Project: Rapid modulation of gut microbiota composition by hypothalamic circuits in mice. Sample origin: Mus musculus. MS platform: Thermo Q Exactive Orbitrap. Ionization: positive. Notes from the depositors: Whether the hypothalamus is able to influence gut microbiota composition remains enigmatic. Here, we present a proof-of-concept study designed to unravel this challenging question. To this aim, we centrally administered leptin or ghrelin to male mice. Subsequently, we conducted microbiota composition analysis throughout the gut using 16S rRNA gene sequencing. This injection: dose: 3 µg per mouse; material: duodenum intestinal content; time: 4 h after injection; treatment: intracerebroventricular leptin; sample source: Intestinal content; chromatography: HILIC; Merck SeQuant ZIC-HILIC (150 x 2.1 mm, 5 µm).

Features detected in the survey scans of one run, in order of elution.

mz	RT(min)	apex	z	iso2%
361.219	16.43	9.7e4	-	-
150.128	16.43	3.6e4	-	-
349.230	16.49	1.2e6	1	-
176.116	16.49	9.4e5	-	-
79.990	16.49	8.3e5	-	-
82.048	16.49	7.7e5	-	-
489.114	16.49	6.2e5	1	-
158.092	16.49	3.1e5	-	-
303.202	16.49	3.0e5	-	-
371.212	16.49	2.5e5	-	-
275.043	16.49	1.3e5	-	-
184.124	16.49	1.1e5	-	-
212.139	16.49	1.0e5	-	-
97.063	16.49	4.3e4	-	-
107.060	16.49	4.3e4	-	-
83.069	16.49	4.1e4	-	-
611.543	16.49	3.9e4	-	-
355.339	16.49	3.5e4	-	-
197.101	16.54	1.0e6	-	-
130.097	16.54	3.9e5	-	-
191.116	16.54	1.8e5	-	-
184.144	16.54	1.5e5	-	-
83.041	16.54	1.5e5	-	-
358.185	16.54	9.2e4	-	-
81.988	16.54	8.9e4	-	-
381.224	16.54	8.6e4	-	-
157.108	16.54	5.7e4	-	-
228.134	16.54	4.1e4	-	-
226.155	16.54	3.7e4	-	-
111.055	16.59	1.2e6	1	-
177.102	16.59	3.9e5	-	-
118.066	16.59	3.1e5	-	-
375.235	16.59	2.8e5	-	-
388.255	16.59	2.2e5	1	-
70.065	16.59	2.2e5	-	-
161.107	16.59	1.9e5	-	-
120.095	16.59	1.7e5	-	-
110.060	16.59	1.4e5	-	-
114.073	16.59	1.1e5	-	-
219.083	16.59	9.0e4	-	-
117.102	16.59	8.9e4	-	-
191.139	16.59	8.6e4	-	-
260.096	16.59	8.3e4	-	-
282.078	16.59	7.7e4	-	-
122.068	16.59	5.7e4	-	-
165.102	16.59	5.1e4	-	-
147.085	16.59	4.4e4	-	-
242.186	16.59	4.0e4	-	-
195.088	16.59	3.9e4	-	-
175.087	16.59	3.5e4	-	-
85.076	16.59	3.2e4	-	-
170.092	16.65	1.2e6	-	-
274.187	16.65	1.1e6	1	-
114.034	16.65	1.2e5	-	-
511.096	16.65	5.3e4	-	-
212.103	16.65	4.8e4	-	-
144.138	16.65	3.1e4	-	-
257.124	16.70	1.5e6	-	-
227.125	16.70	7.4e5	-	-
246.181	16.70	6.4e5	-	-
114.063	16.70	3.9e5	-	-
338.182	16.70	3.5e5	-	-
260.171	16.70	2.6e5	-	-
181.133	16.70	1.5e5	-	-
345.213	16.70	1.0e5	-	-
199.132	16.70	8.7e4	-	-
360.224	16.70	7.5e4	-	-
146.060	16.70	3.4e4	-	-
104.071	16.75	1.5e6	-	-
114.062	16.75	4.2e5	-	-
317.218	16.75	3.2e5	-	-
290.182	16.75	7.4e4	-	-
575.224	16.75	6.3e4	-	-
152.107	16.75	5.2e4	-	-
179.630	16.81	2.4e5	-	-
338.207	16.81	2.1e5	-	-
249.096	16.81	1.1e5	-	-
285.119	16.81	8.4e4	-	-
298.151	16.81	8.2e4	-	-
186.124	16.81	7.1e4	-	-
242.150	16.81	6.6e4	-	-
123.100	16.81	5.1e4	-	-
570.324	16.86	1.1e6	1	-
347.229	16.86	3.3e5	-	-
333.213	16.86	2.3e5	-	-
285.666	16.86	1.1e5	-	-
592.305	16.86	7.6e4	-	-
172.108	16.86	7.4e4	-	-
90.058	16.86	7.4e4	-	-
343.233	16.86	7.2e4	-	-
171.113	16.86	6.9e4	-	-
459.292	16.86	6.3e4	-	-
172.120	16.86	5.5e4	-	-
214.647	16.91	9.7e5	2	-
136.048	16.91	6.9e5	1	-
343.209	16.91	4.5e5	-	-
129.102	16.91	3.9e5	-	-
242.642	16.91	3.2e5	2	-
191.077	16.91	2.5e5	-	-
187.180	16.91	2.4e5	-	-
247.037	16.91	1.7e5	-	-
414.246	16.91	1.4e5	-	-
373.219	16.91	1.3e5	-	-
154.124	16.91	1.2e5	-	-
289.187	16.91	1.1e5	-	-
152.022	16.91	1.0e5	-	-
167.081	16.91	6.9e4	-	-
710.871	16.91	5.7e4	2	-
89.079	16.91	4.9e4	-	-
209.103	16.91	4.5e4	-	-
152.058	16.91	4.5e4	-	-
341.218	16.91	4.4e4	-	-
165.055	16.91	4.0e4	-	-
192.108	16.91	3.8e4	-	-
340.161	16.91	3.7e4	-	-
113.090	16.91	3.2e4	-	-
232.165	16.97	6.4e5	-	-
272.171	16.97	5.7e5	-	-
169.095	16.97	3.4e5	-	-
216.207	16.97	3.3e5	-	-
146.165	16.97	3.3e5	-	-
148.110	16.97	2.8e5	-	-
147.118	16.97	2.6e5	-	-
147.119	16.97	2.3e5	-	-
386.239	16.97	1.6e5	-	-
315.201	16.97	1.5e5	-	-
276.191	16.97	1.3e5	-	-
342.177	16.97	1.1e5	-	-
288.666	16.97	7.0e4	-	-
183.113	16.97	6.3e4	-	-
228.170	16.97	5.7e4	-	-
212.103	16.97	5.0e4	-	-
264.027	16.97	4.6e4	-	-
84.081	17.02	5.9e5	-	-
173.128	17.02	1.5e5	-	-
115.073	17.02	6.2e4	-	-
363.223	17.02	5.5e4	-	-
430.240	17.02	4.5e4	-	-
237.009	17.02	4.2e4	-	-
189.102	17.02	4.0e4	-	-
140.107	17.02	3.5e4	-	-
406.294	17.02	3.5e4	-	-
185.128	17.07	1.3e6	2	-
369.249	17.07	4.6e5	1	-
310.176	17.07	1.3e5	-	-
110.060	17.07	1.1e5	-	-
506.301	17.07	1.1e5	-	-
126.091	17.07	6.2e4	-	-
246.181	17.13	1.1e6	1	-
249.096	17.13	8.7e4	-	-
123.594	17.18	2.7e5	-	-
205.155	17.18	2.6e5	-	-
241.129	17.18	2.2e5	-	-
475.241	17.18	7.3e4	-	-
597.853	17.18	6.2e4	-	-
257.124	17.23	8.4e5	1	-
329.193	17.23	1.8e5	-	-
279.106	17.23	1.5e5	-	-
447.256	17.23	4.6e4	-	-
260.197	17.29	3.4e5	-	-
345.213	17.29	1.6e5	-	-
187.144	17.29	8.5e4	-	-
244.165	17.34	1.7e5	-	-
246.156	17.34	1.1e5	-	-
475.287	17.34	7.7e4	-	-
114.074	17.34	6.2e4	-	-
177.061	17.34	5.8e4	-	-
338.182	17.39	4.2e5	-	-
317.193	17.39	3.4e5	-	-
114.100	17.39	8.7e4	-	-
144.982	17.45	1.1e6	-	-
115.087	17.45	4.6e5	-	-
156.072	17.45	3.7e5	-	-
359.204	17.45	9.0e4	-	-
262.176	17.45	8.2e4	-	-
231.170	17.45	6.5e4	-	-
190.107	17.45	5.1e4	-	-
170.117	17.45	4.5e4	-	-
136.043	17.45	4.5e4	-	-
232.165	17.45	4.4e4	-	-
181.097	17.45	4.2e4	-	-
166.072	17.45	3.6e4	-	-
104.071	17.50	1.7e6	-	-
76.039	17.50	1.7e6	-	-
128.071	17.50	1.1e6	1	-
111.055	17.50	1.1e6	1	-
118.066	17.50	2.4e5	-	-
110.060	17.50	1.2e5	-	-
428.784	17.50	1.1e5	2	-
149.074	17.50	6.1e4	-	-
135.088	17.50	5.0e4	-	-
154.072	17.50	4.9e4	-	-
295.227	17.50	4.7e4	-	-
185.092	17.50	4.5e4	-	-
168.065	17.50	3.9e4	-	-
112.039	17.50	3.8e4	-	-
134.063	17.50	3.4e4	-	-
377.299	17.50	3.3e4	-	-
137.051	17.50	3.2e4	-	-
113.107	17.50	3.2e4	-	-
